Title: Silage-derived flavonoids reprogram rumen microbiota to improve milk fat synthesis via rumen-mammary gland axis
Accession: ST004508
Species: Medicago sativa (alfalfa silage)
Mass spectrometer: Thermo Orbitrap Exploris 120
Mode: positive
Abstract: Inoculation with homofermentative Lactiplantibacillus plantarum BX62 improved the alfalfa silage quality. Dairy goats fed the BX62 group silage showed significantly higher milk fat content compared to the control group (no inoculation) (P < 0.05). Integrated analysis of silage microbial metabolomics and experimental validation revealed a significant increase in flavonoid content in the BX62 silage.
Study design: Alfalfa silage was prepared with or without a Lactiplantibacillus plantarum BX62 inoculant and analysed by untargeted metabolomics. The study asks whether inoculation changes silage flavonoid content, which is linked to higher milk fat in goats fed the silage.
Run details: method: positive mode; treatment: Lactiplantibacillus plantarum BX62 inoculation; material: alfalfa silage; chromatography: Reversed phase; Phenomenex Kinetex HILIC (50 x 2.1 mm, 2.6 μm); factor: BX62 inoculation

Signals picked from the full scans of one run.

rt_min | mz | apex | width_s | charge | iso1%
5.07 | 437.3611 | 1.3e6 | 3 | - | -
5.08 | 531.4023 | 2.6e6 | 3 | 2 | 55
5.08 | 582.4321 | 2.3e6 | 2 | 2 | 80
5.08 | 453.3953 | 1.4e6 | 5 | 1 | 42
5.08 | 670.5103 | 6.8e6 | 3 | 1 | 43
5.08 | 766.5683 | 2.1e6 | 2 | - | -
5.08 | 653.4835 | 1.9e6 | 2 | - | -
5.08 | 339.2894 | 1.8e6 | 4 | - | -
5.08 | 810.5919 | 1.6e6 | 3 | - | -
5.08 | 524.4313 | 1.6e6 | 4 | - | -
5.09 | 347.2942 | 8.8e6 | 3 | 1 | 23
5.09 | 359.2943 | 8.0e6 | 3 | 1 | 24
5.09 | 768.5856 | 4.9e6 | 3 | 1 | 46
5.09 | 723.5216 | 4.6e6 | 3 | 1 | 31
5.09 | 340.3572 | 4.5e6 | 4 | 1 | 24
5.09 | 335.2942 | 4.0e6 | 3 | 1 | 24
5.09 | 375.2891 | 3.9e6 | 3 | 1 | 23
5.09 | 675.4634 | 3.9e6 | 3 | 1 | 45
5.09 | 491.4106 | 1.9e6 | 3 | - | -
5.09 | 761.4785 | 1.8e6 | 2 | - | -
5.09 | 433.3678 | 1.7e6 | 5 | - | -
5.09 | 261.2210 | 1.4e6 | 4 | - | -
5.10 | 493.3894 | 4.5e6 | 3 | 1 | 38
5.10 | 363.2889 | 3.4e6 | 3 | 1 | 24
5.10 | 551.2645 | 3.2e6 | 3 | 1 | 37
5.10 | 639.2826 | 2.9e6 | 3 | 1 | 36
5.10 | 275.2004 | 2.5e6 | 9 | 1 | 25
5.10 | 518.3728 | 1.8e6 | 3 | 2 | 44
5.10 | 283.2626 | 1.7e6 | 3 | - | -
5.10 | 371.1011 | 1.4e6 | 3 | - | -
5.10 | 406.3314 | 1.4e6 | 2 | - | -
5.10 | 1052.7672 | 1.3e6 | 3 | 1 | 95
5.10 | 354.3365 | 1.3e6 | 3 | - | -
5.11 | 626.4829 | 8.4e6 | 3 | 1 | 40
5.11 | 724.5588 | 7.3e6 | 2 | 1 | 49
5.11 | 475.3786 | 4.4e6 | 3 | 1 | 36
5.11 | 631.4379 | 4.3e6 | 3 | 1 | 56
5.11 | 1008.7416 | 3.6e6 | 2 | 1 | 39
5.11 | 611.4568 | 2.6e6 | 3 | 2 | 69
5.11 | 722.5386 | 2.5e6 | 2 | - | -
5.11 | 560.4186 | 2.4e6 | 3 | 2 | 74
5.11 | 609.4527 | 2.0e6 | 2 | 1 | 44
5.11 | 573.4535 | 1.9e6 | 5 | 1 | 41
5.11 | 662.4877 | 1.8e6 | 3 | 2 | 125
5.11 | 353.2837 | 1.6e6 | 3 | - | -
5.11 | 77.3925 | 1.3e6 | 2 | - | -
5.11 | 679.4981 | 9.0e6 | 2 | 1 | 36
5.11 | 277.2158 | 4.2e6 | 6 | 1 | 16
5.11 | 342.2995 | 3.7e6 | 3 | 1 | 30
5.11 | 605.5139 | 2.9e6 | 9 | 1 | 46
5.11 | 577.2820 | 2.6e6 | 2 | 1 | 38
5.11 | 297.2897 | 2.6e6 | 2 | - | -
5.11 | 496.3620 | 2.1e6 | 3 | 2 | 41
5.11 | 717.4562 | 2.0e6 | 5 | 1 | 45
5.11 | 351.2896 | 1.7e6 | 4 | - | -
5.11 | 371.2943 | 1.6e6 | 3 | - | -
5.11 | 461.3620 | 1.3e6 | 4 | 1 | 46
5.11 | 596.5636 | 1.2e6 | 2 | - | -
5.12 | 377.3049 | 4.2e6 | 2 | - | -
5.12 | 295.2625 | 2.2e6 | 3 | - | -
5.12 | 611.4907 | 1.9e6 | 3 | - | -
5.12 | 128.1431 | 1.8e6 | 4 | - | -
5.12 | 474.3480 | 1.7e6 | 2 | 2 | 43
5.12 | 491.3733 | 1.7e6 | 4 | - | -
5.12 | 336.2524 | 1.5e6 | 4 | - | -
5.13 | 581.5143 | 6.8e6 | 7 | 1 | 38
5.13 | 582.4584 | 6.4e6 | 3 | 1 | 36
5.13 | 964.7144 | 3.9e6 | 3 | 1 | 61
5.13 | 341.3044 | 2.7e6 | 4 | - | -
5.13 | 565.4308 | 2.5e6 | 2 | 1 | 40
5.13 | 678.5171 | 2.2e6 | 2 | - | -
5.13 | 640.4734 | 1.8e6 | 3 | 2 | 76
5.13 | 969.6683 | 1.5e6 | 2 | 1 | 46
5.13 | 582.5465 | 1.5e6 | 2 | - | -
5.13 | 691.3468 | 1.4e6 | 4 | - | -
5.13 | 691.5094 | 1.3e6 | 3 | - | -
5.13 | 401.3044 | 1.3e6 | 3 | - | -
5.13 | 72.5006 | 1.3e6 | 2 | - | -
5.13 | 569.4768 | 8.1e6 | 4 | 1 | 36
5.13 | 587.4113 | 4.8e6 | 3 | 1 | 37
5.13 | 116.0704 | 4.4e6 | 5 | - | -
5.13 | 372.3104 | 2.7e6 | 4 | - | -
5.13 | 70.8119 | 1.6e6 | 2 | - | -
5.14 | 608.5603 | 6.9e6 | 2 | 1 | 47
5.14 | 920.6872 | 6.5e6 | 3 | 1 | 52
5.14 | 673.4283 | 3.4e6 | 3 | 1 | 39
5.14 | 589.4436 | 2.6e6 | 5 | 2 | 60
5.14 | 88.1119 | 2.5e6 | 20 | - | -
5.14 | 582.4877 | 2.5e6 | 5 | 1 | 45
5.14 | 925.6418 | 2.3e6 | 3 | 1 | 48
5.14 | 372.3464 | 1.7e6 | 3 | - | -
5.14 | 606.2833 | 1.7e6 | 3 | - | -
5.14 | 903.6621 | 1.4e6 | 2 | - | -
5.14 | 629.2743 | 1.2e6 | 2 | - | -
5.14 | 585.4281 | 6.3e6 | 6 | 1 | 41
5.14 | 698.4180 | 2.6e6 | 3 | 1 | 53
5.14 | 521.4039 | 2.0e6 | 2 | 1 | 30
5.14 | 549.2503 | 1.9e6 | 4 | 1 | 40
5.14 | 692.0112 | 1.4e6 | 4 | - | -
5.14 | 599.4445 | 1.3e6 | 8 | - | -
5.14 | 240.2321 | 1.3e6 | 3 | - | -
5.14 | 70.5703 | 1.3e6 | 2 | - | -
5.14 | 299.2581 | 1.2e6 | 2 | - | -
5.14 | 948.7157 | 1.2e6 | 2 | - | -
5.15 | 876.6614 | 9.7e6 | 2 | 1 | 47
5.15 | 591.4444 | 8.4e6 | 3 | 1 | 31
5.15 | 543.3857 | 5.6e6 | 2 | 1 | 44
5.15 | 385.3096 | 4.9e6 | 3 | 1 | 24
5.15 | 629.4026 | 4.3e6 | 2 | 1 | 37
5.15 | 538.4298 | 3.1e6 | 3 | 1 | 38
5.15 | 566.4623 | 3.0e6 | 3 | - | -
5.15 | 684.5913 | 2.6e6 | 3 | 1 | 58
5.15 | 659.5706 | 1.4e6 | 2 | - | -
5.16 | 608.2425 | 3.3e6 | 4 | - | -
5.16 | 881.6151 | 3.2e6 | 3 | 1 | 61
5.16 | 102.1275 | 3.0e6 | 8 | - | -
5.16 | 226.2161 | 1.7e6 | 3 | - | -
5.16 | 859.6333 | 1.7e6 | 4 | - | -
5.16 | 565.2435 | 1.7e6 | 3 | - | -
5.16 | 587.5041 | 1.4e6 | 7 | - | -
5.16 | 212.2008 | 1.4e6 | 4 | - | -
5.16 | 198.1851 | 1.3e6 | 3 | - | -
5.16 | 247.2418 | 7.2e6 | 4 | 1 | 21
5.16 | 567.4203 | 4.1e6 | 6 | - | -
5.16 | 425.3411 | 3.1e6 | 4 | 1 | 30
5.16 | 420.3469 | 2.7e6 | 3 | 1 | 35
5.16 | 128.1432 | 1.9e6 | 23 | - | -
5.16 | 585.3776 | 1.7e6 | 3 | - | -
5.16 | 904.6934 | 1.4e6 | 3 | - | -
5.17 | 837.5902 | 4.1e6 | 3 | 1 | 42
5.17 | 499.3602 | 2.8e6 | 3 | 1 | 27
5.17 | 582.4076 | 2.1e6 | 3 | - | -
5.17 | 522.4360 | 2.0e6 | 2 | - | -
5.17 | 441.3926 | 1.3e6 | 3 | - | -
5.18 | 593.3090 | 7.6e6 | 3 | 1 | 41
5.18 | 547.4194 | 7.3e6 | 3 | 1 | 36
5.18 | 583.4136 | 6.4e6 | 4 | - | -
5.18 | 653.1823 | 4.4e6 | 3 | - | -
5.18 | 673.5874 | 4.0e6 | 2 | 1 | 46
5.18 | 815.6072 | 3.1e6 | 3 | 1 | 38
5.18 | 329.3052 | 2.5e6 | 2 | - | -
5.18 | 599.4093 | 2.5e6 | 3 | - | -
5.18 | 539.2655 | 2.3e6 | 2 | 1 | 48
5.18 | 968.7657 | 1.9e6 | 4 | 1 | 46
5.18 | 540.5348 | 1.3e6 | 5 | - | -
5.18 | 228.1956 | 8.1e6 | 3 | 1 | 13
5.18 | 349.3099 | 7.4e6 | 2 | 1 | 24
5.18 | 584.4219 | 7.1e6 | 7 | - | -
5.18 | 116.0704 | 6.2e6 | 3 | - | -
5.18 | 903.4903 | 3.9e6 | 4 | 1 | 62
5.18 | 689.3327 | 3.8e6 | 2 | 1 | 38
5.18 | 593.5139 | 3.6e6 | 3 | - | -
5.18 | 677.3334 | 3.6e6 | 2 | 1 | 42
5.18 | 448.3419 | 3.3e6 | 3 | 1 | 29
5.18 | 562.5194 | 2.9e6 | 3 | - | -
5.18 | 437.3738 | 2.9e6 | 2 | - | -
5.18 | 568.4225 | 2.6e6 | 7 | - | -
5.18 | 456.4402 | 2.4e6 | 7 | 1 | 37
5.18 | 489.3937 | 2.4e6 | 2 | - | -
5.18 | 384.3469 | 2.1e6 | 3 | - | -
5.18 | 274.2738 | 1.9e6 | 5 | - | -
5.18 | 380.2793 | 1.8e6 | 2 | - | -
5.18 | 347.2580 | 1.6e6 | 4 | - | -
5.18 | 163.1227 | 1.6e6 | 4 | - | -
5.18 | 481.3873 | 1.6e6 | 3 | - | -
5.18 | 719.3803 | 1.6e6 | 2 | - | -
5.18 | 905.5758 | 1.5e6 | 2 | 1 | 50
5.18 | 487.3780 | 1.3e6 | 3 | - | -
5.18 | 295.2260 | 1.3e6 | 3 | - | -
5.18 | 648.5917 | 1.3e6 | 2 | - | -
5.18 | 735.3750 | 1.2e6 | 4 | - | -
5.19 | 429.3724 | 9.3e6 | 3 | 1 | 36
5.19 | 533.2544 | 9.2e6 | 2 | - | -
5.19 | 361.3099 | 6.2e6 | 3 | 1 | 27
5.19 | 771.5821 | 4.6e6 | 2 | 1 | 46
5.19 | 520.4210 | 4.5e6 | 3 | 1 | 38
5.19 | 377.3047 | 4.1e6 | 3 | - | -
5.19 | 279.2315 | 3.6e6 | 3 | - | -
5.19 | 619.2904 | 2.7e6 | 2 | - | -
5.19 | 503.3936 | 2.5e6 | 2 | 1 | 34
5.19 | 575.4665 | 2.1e6 | 6 | - | -
5.19 | 331.0805 | 2.0e6 | 4 | - | -
5.19 | 365.3050 | 1.9e6 | 3 | - | -
5.19 | 860.6683 | 1.8e6 | 3 | - | -
5.19 | 706.3607 | 1.2e6 | 1 | - | -
5.19 | 525.3756 | 8.6e6 | 3 | 1 | 32
5.19 | 495.4042 | 7.1e6 | 3 | 1 | 24
5.19 | 548.4515 | 6.4e6 | 3 | 1 | 35
5.19 | 793.5627 | 5.3e6 | 3 | 1 | 49
5.19 | 693.3635 | 4.0e6 | 3 | 1 | 54
5.19 | 785.4263 | 2.9e6 | 2 | 1 | 56
5.19 | 477.3944 | 2.3e6 | 3 | - | -
5.19 | 281.2470 | 1.8e6 | 3 | - | -
5.19 | 595.4908 | 1.4e6 | 5 | - | -
5.20 | 534.2607 | 7.9e6 | 2 | - | -
5.20 | 816.6428 | 3.4e6 | 2 | 1 | 38
5.20 | 801.4214 | 1.9e6 | 4 | - | -
5.20 | 520.2441 | 1.7e6 | 3 | - | -
5.20 | 133.8193 | 1.6e6 | 3 | - | -
5.20 | 558.4867 | 1.2e6 | 6 | - | -
5.21 | 749.5386 | 7.7e6 | 3 | 1 | 46
5.21 | 309.2785 | 5.1e6 | 5 | - | -
5.21 | 772.6169 | 4.6e6 | 2 | 1 | 46
5.21 | 727.5552 | 3.7e6 | 3 | 1 | 32
5.21 | 504.4269 | 2.3e6 | 2 | - | -
5.21 | 337.3100 | 1.9e6 | 4 | - | -
5.21 | 481.3496 | 1.4e6 | 2 | - | -
5.21 | 143.9714 | 1.3e6 | 3 | - | -
5.23 | 728.5896 | 5.3e6 | 2 | 1 | 40
5.23 | 620.3004 | 5.0e6 | 3 | - | -
5.23 | 643.2864 | 1.6e6 | 2 | - | -
5.23 | 721.4887 | 1.4e6 | 2 | - | -
5.23 | 726.5702 | 1.3e6 | 3 | - | -
5.23 | 155.3289 | 1.3e6 | 4 | - | -
5.23 | 705.5109 | 8.6e6 | 3 | 1 | 39
5.23 | 683.5285 | 3.7e6 | 3 | 1 | 33
5.24 | 684.5636 | 5.4e6 | 3 | 1 | 46
5.24 | 745.3958 | 3.8e6 | 6 | 1 | 53
5.24 | 607.3264 | 1.3e6 | 2 | - | -
5.25 | 661.4847 | 9.0e6 | 3 | 1 | 35
5.25 | 639.5027 | 6.6e6 | 2 | 1 | 32
5.25 | 270.2789 | 3.5e6 | 3 | 1 | 17
5.25 | 409.3826 | 2.0e6 | 4 | 1 | 25
5.25 | 783.4081 | 1.8e6 | 3 | 1 | 59
5.25 | 415.3415 | 1.7e6 | 3 | - | -
5.25 | 682.5487 | 1.5e6 | 2 | - | -
5.25 | 582.4063 | 1.3e6 | 2 | - | -
5.25 | 677.4631 | 1.3e6 | 2 | - | -
5.25 | 296.2372 | 2.4e6 | 4 | - | -
5.25 | 342.2994 | 1.6e6 | 2 | - | -
5.25 | 921.5684 | 1.3e6 | 3 | - | -
5.25 | 532.4213 | 1.3e6 | 2 | - | -
5.25 | 411.3258 | 1.3e6 | 3 | - | -
5.26 | 713.3311 | 2.1e6 | 3 | 1 | 59
5.26 | 786.5941 | 1.9e6 | 3 | 1 | 48
5.26 | 566.4091 | 1.9e6 | 2 | - | -
5.26 | 587.5265 | 1.8e6 | 6 | 1 | 47
5.26 | 494.3983 | 1.8e6 | 3 | - | -
5.26 | 763.4035 | 1.4e6 | 3 | 1 | 59
5.27 | 732.5611 | 9.0e6 | 4 | 1 | 47
5.27 | 325.3097 | 5.3e6 | 2 | 1 | 20
5.27 | 334.3102 | 4.5e6 | 3 | 1 | 23
5.27 | 316.2842 | 2.7e6 | 10 | 1 | 22
5.27 | 296.2944 | 2.3e6 | 3 | - | -
5.27 | 367.3200 | 1.4e6 | 3 | - | -
5.27 | 352.2843 | 1.3e6 | 3 | - | -
5.27 | 617.4592 | 8.0e6 | 2 | 1 | 38
5.27 | 595.4755 | 7.7e6 | 2 | 1 | 35
5.27 | 640.5352 | 5.6e6 | 3 | 1 | 42
5.27 | 132.1017 | 4.8e6 | 8 | - | -
5.27 | 775.4068 | 3.6e6 | 4 | 1 | 57
5.27 | 118.0861 | 1.8e6 | 12 | - | -
5.27 | 90.0547 | 1.6e6 | 8 | - | -
5.27 | 104.0704 | 1.4e6 | 10 | - | -
5.27 | 86.0963 | 1.4e6 | 9 | - | -
5.27 | 628.1955 | 1.3e6 | 2 | 1 | 58
5.27 | 747.5222 | 1.3e6 | 3 | 1 | 62
5.28 | 747.4095 | 3.1e6 | 3 | 1 | 53
5.28 | 742.5678 | 2.9e6 | 2 | 1 | 40
5.28 | 549.4081 | 2.2e6 | 7 | - | -
5.29 | 550.4160 | 5.4e6 | 5 | - | -
5.29 | 363.3255 | 5.2e6 | 4 | 1 | 27
5.29 | 557.4552 | 2.0e6 | 5 | 1 | 37
5.29 | 281.2472 | 1.6e6 | 7 | - | -
5.29 | 70.5918 | 1.6e6 | 1 | - | -
5.29 | 483.4045 | 1.4e6 | 4 | 1 | 33
5.29 | 351.3256 | 6.8e6 | 3 | 1 | 26
5.29 | 573.4314 | 6.5e6 | 3 | 1 | 40
5.29 | 596.5095 | 5.4e6 | 3 | - | -
5.29 | 533.4144 | 2.6e6 | 4 | 1 | 48
5.29 | 703.4963 | 1.6e6 | 2 | - | -
5.29 | 749.3884 | 1.4e6 | 3 | 1 | 56
5.30 | 380.3155 | 7.5e6 | 5 | 1 | 27
5.30 | 698.5411 | 3.8e6 | 3 | 1 | 47
5.30 | 70.5921 | 2.6e6 | 2 | - | -
5.30 | 387.3255 | 2.4e6 | 3 | 1 | 26
5.30 | 363.2892 | 1.7e6 | 3 | - | -
5.30 | 422.3630 | 1.3e6 | 4 | - | -
5.31 | 77.4823 | 1.6e6 | 1 | - | -
5.32 | 529.4075 | 7.7e6 | 3 | 1 | 30
5.32 | 507.4252 | 6.7e6 | 3 | 1 | 33
5.32 | 654.5149 | 5.4e6 | 3 | 1 | 38
5.32 | 550.4676 | 1.6e6 | 1 | - | -
5.32 | 637.4888 | 1.5e6 | 2 | - | -
5.32 | 682.5485 | 1.4e6 | 3 | 1 | 43
5.33 | 552.4820 | 6.8e6 | 3 | 1 | 34
5.33 | 659.4694 | 1.8e6 | 3 | 1 | 41
5.33 | 761.4273 | 1.5e6 | 3 | 1 | 54
5.33 | 801.4217 | 5.1e6 | 3 | 1 | 50
5.33 | 77.4828 | 4.9e6 | 2 | - | -
5.33 | 443.2944 | 2.9e6 | 5 | - | -
5.33 | 785.4274 | 2.7e6 | 5 | 1 | 53
5.33 | 777.4210 | 2.4e6 | 3 | 1 | 50
5.33 | 77.5943 | 2.3e6 | 3 | - | -
5.33 | 931.5202 | 1.5e6 | 6 | 1 | 54
5.33 | 992.7456 | 1.5e6 | 2 | 1 | 46
5.34 | 328.3208 | 9.0e6 | 3 | 1 | 22
5.34 | 610.4886 | 7.3e6 | 3 | 1 | 40
5.34 | 585.4294 | 5.1e6 | 9 | 1 | 38
5.34 | 919.5579 | 2.7e6 | 4 | 1 | 67
5.34 | 887.4942 | 2.6e6 | 7 | 1 | 59
5.34 | 615.4437 | 2.4e6 | 3 | 1 | 45
5.34 | 721.3957 | 1.8e6 | 3 | 1 | 46
5.34 | 536.4357 | 1.5e6 | 19 | - | -
5.34 | 608.4898 | 1.3e6 | 6 | - | -
5.34 | 485.3812 | 8.3e6 | 3 | 1 | 31
5.34 | 463.3990 | 7.1e6 | 3 | 1 | 26
5.34 | 413.3414 | 5.6e6 | 3 | 1 | 30
5.34 | 141.1021 | 5.6e6 | 19 | - | -
5.34 | 512.5038 | 4.3e6 | 6 | 1 | 31
5.34 | 426.2686 | 3.8e6 | 3 | 1 | 30
5.34 | 863.4951 | 2.9e6 | 3 | 1 | 65
5.34 | 354.3001 | 2.8e6 | 5 | - | -
5.34 | 763.4051 | 2.2e6 | 3 | 1 | 43
5.34 | 885.4799 | 2.1e6 | 7 | 1 | 66
5.34 | 891.4326 | 2.0e6 | 3 | 1 | 53
5.34 | 948.7189 | 2.0e6 | 3 | 1 | 64
5.34 | 638.5225 | 1.8e6 | 2 | 1 | 59
5.34 | 960.7706 | 1.8e6 | 5 | 1 | 54
5.34 | 533.2543 | 1.7e6 | 3 | - | -
5.34 | 130.0861 | 1.6e6 | 7 | - | -
5.34 | 370.3311 | 1.6e6 | 2 | - | -
5.34 | 448.3782 | 1.6e6 | 3 | - | -
5.34 | 728.5217 | 1.6e6 | 13 | - | -
5.34 | 636.5203 | 1.5e6 | 8 | - | -
5.34 | 845.4855 | 1.5e6 | 3 | - | -
5.34 | 609.2699 | 1.4e6 | 4 | - | -
5.34 | 917.5449 | 1.4e6 | 6 | 1 | 55
5.34 | 797.4272 | 1.4e6 | 2 | - | -
5.34 | 342.3000 | 1.4e6 | 2 | - | -
5.34 | 443.3518 | 1.3e6 | 2 | - | -
5.35 | 586.5195 | 5.9e6 | 4 | - | -
5.35 | 595.4908 | 5.3e6 | 3 | 1 | 35
5.35 | 609.4877 | 5.3e6 | 3 | - | -
5.35 | 347.2580 | 5.2e6 | 5 | 1 | 25
5.35 | 735.4115 | 4.7e6 | 3 | 1 | 51
5.35 | 425.3416 | 4.5e6 | 3 | 1 | 35
5.35 | 584.4217 | 4.3e6 | 4 | - | -
5.35 | 556.4944 | 4.2e6 | 2 | 1 | 36
5.35 | 607.2555 | 3.9e6 | 4 | 1 | 41
5.35 | 682.2206 | 3.8e6 | 2 | 1 | 40
5.35 | 580.4732 | 3.4e6 | 3 | 1 | 47
5.35 | 301.0705 | 3.3e6 | 3 | - | -
5.35 | 382.2951 | 3.2e6 | 2 | - | -
5.35 | 593.4773 | 3.1e6 | 3 | - | -
5.35 | 569.4925 | 3.0e6 | 3 | 1 | 36
5.35 | 497.4198 | 3.0e6 | 3 | 1 | 38
5.35 | 356.3161 | 2.8e6 | 3 | 1 | 31
5.35 | 365.2684 | 2.8e6 | 4 | 1 | 28
5.35 | 447.3838 | 2.6e6 | 6 | - | -
5.35 | 603.4982 | 2.6e6 | 4 | 1 | 47
5.35 | 540.5352 | 2.4e6 | 7 | 1 | 43
5.35 | 435.3470 | 2.2e6 | 3 | - | -
5.35 | 439.3576 | 2.2e6 | 3 | - | -
5.35 | 761.5864 | 2.1e6 | 5 | - | -
5.35 | 521.4201 | 2.0e6 | 5 | 1 | 43
5.35 | 503.4099 | 2.0e6 | 3 | 1 | 43
5.35 | 556.4717 | 1.9e6 | 2 | 1 | 55
5.35 | 354.3363 | 1.9e6 | 2 | - | -
5.35 | 543.4418 | 1.9e6 | 3 | 1 | 39
5.35 | 650.5716 | 1.9e6 | 5 | 1 | 50
5.35 | 763.6017 | 1.9e6 | 5 | - | -
5.35 | 181.1221 | 1.8e6 | 5 | - | -
5.35 | 271.0599 | 1.8e6 | 3 | - | -
5.35 | 287.0545 | 1.6e6 | 4 | - | -
5.35 | 554.5151 | 1.6e6 | 4 | 1 | 54
5.35 | 379.3206 | 1.6e6 | 8 | - | -
5.35 | 449.3622 | 1.4e6 | 4 | - | -
5.35 | 717.3644 | 1.4e6 | 2 | - | -
5.35 | 704.5191 | 1.4e6 | 5 | 1 | 47
5.35 | 596.4673 | 1.4e6 | 2 | - | -
5.35 | 622.5404 | 1.3e6 | 4 | - | -
5.35 | 702.5037 | 1.3e6 | 4 | - | -
5.35 | 449.3391 | 1.2e6 | 3 | - | -
5.36 | 597.5093 | 5.1e6 | 4 | 1 | 45
5.36 | 279.2317 | 4.8e6 | 4 | 1 | 20
5.36 | 755.5213 | 4.6e6 | 7 | 1 | 40
5.36 | 389.3415 | 4.2e6 | 3 | 1 | 30
5.36 | 605.5133 | 3.9e6 | 3 | 1 | 43
5.36 | 618.5094 | 2.8e6 | 3 | - | -
5.36 | 714.6393 | 2.2e6 | 2 | 1 | 45
5.36 | 423.3624 | 2.1e6 | 6 | - | -
5.36 | 631.3285 | 2.1e6 | 3 | 1 | 42
5.36 | 593.5143 | 2.1e6 | 2 | - | -
5.36 | 404.3518 | 1.7e6 | 2 | - | -
5.36 | 175.1479 | 1.7e6 | 4 | - | -
5.36 | 566.4116 | 1.6e6 | 4 | - | -
5.36 | 475.3785 | 1.6e6 | 3 | - | -
5.36 | 527.4464 | 1.6e6 | 3 | - | -
5.36 | 537.4114 | 1.6e6 | 9 | - | -
5.36 | 491.4090 | 1.5e6 | 3 | - | -
5.36 | 283.2628 | 1.5e6 | 2 | - | -
5.36 | 265.2524 | 1.4e6 | 3 | - | -
5.36 | 619.3275 | 1.4e6 | 2 | - | -
5.36 | 519.4038 | 1.4e6 | 3 | - | -
5.36 | 577.4834 | 1.4e6 | 3 | 1 | 52
5.36 | 783.5536 | 1.3e6 | 6 | - | -
5.36 | 536.5039 | 9.5e6 | 4 | 1 | 35
5.36 | 571.4379 | 7.2e6 | 3 | 1 | 37
5.36 | 587.5012 | 6.7e6 | 3 | 1 | 46
